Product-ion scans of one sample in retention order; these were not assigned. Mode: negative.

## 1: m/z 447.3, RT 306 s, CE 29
- 148.9	6
- 153.0	1
- 158.8	5
- 178.9	2
- 191.1	1
- 241.0	2
- 267.2	1
- 313.3	1
- 314.3	2
- 315.4	1
- 347.2	7
- 348.1	2
- 359.2	1
- 402.1	1
- 415.4	1
- 417.1	19
- 418.1	3
- 428.5	1
- 429.4	1
- 431.5	1
- 432.4	3
- 433.4	1
- 447.1	100

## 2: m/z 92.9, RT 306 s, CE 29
- 61.0	1
- 92.8	100

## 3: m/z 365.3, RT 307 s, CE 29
- 321.2	4
- 347.3	100
- 348.3	23

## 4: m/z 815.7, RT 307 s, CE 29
- 537.3	100
- 538.4	27
- 555.3	3
- 559.3	98
- 560.4	24
- 577.4	3

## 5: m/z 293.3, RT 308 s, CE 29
- 171.0	24
- 185.1	7
- 186.2	3
- 197.0	2
- 275.2	100
- 276.2	2

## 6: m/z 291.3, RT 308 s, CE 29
- 125.0	7
- 127.1	5
- 141.0	3
- 146.9	3
- 171.1	11
- 184.9	100
- 186.0	9
- 193.1	6
- 197.0	14
- 199.1	3
- 209.1	6
- 223.2	3
- 245.2	2
- 247.1	32
- 248.2	5
- 272.2	3
- 273.3	52
- 274.2	10
- 275.2	4
- 289.2	8

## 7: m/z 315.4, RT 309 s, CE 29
- 140.9	2
- 155.1	4
- 171.1	12
- 201.1	2
- 277.2	3
- 278.3	3
- 279.3	11
- 294.7	2
- 295.3	14
- 296.4	15
- 297.3	100
- 298.3	19
- 311.3	10
- 312.4	2
- 313.3	16

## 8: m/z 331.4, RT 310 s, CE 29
- 313.3	100
- 314.2	24
- 331.3	28

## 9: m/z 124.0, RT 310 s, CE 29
- 59.7	11
- 61.7	27
- 79.6	20
- 80.9	3
- 90.8	17
- 96.9	6
- 123.9	100

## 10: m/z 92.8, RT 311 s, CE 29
- 73.9	1
- 92.8	100

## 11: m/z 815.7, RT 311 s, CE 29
- 537.4	100
- 538.4	26
- 555.5	2
- 559.3	99
- 560.4	23
- 577.4	2

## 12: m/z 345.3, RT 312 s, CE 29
- 313.3	100
- 314.3	25
- 327.3	5
- 331.3	30
- 332.4	8

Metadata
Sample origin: Nicotiana tabacum
Method: LC-MS negative ion mode, Thermo LTQ
Strain: White Burley
Material: leaf
Data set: M-CMV infected Nicotiana tabacum
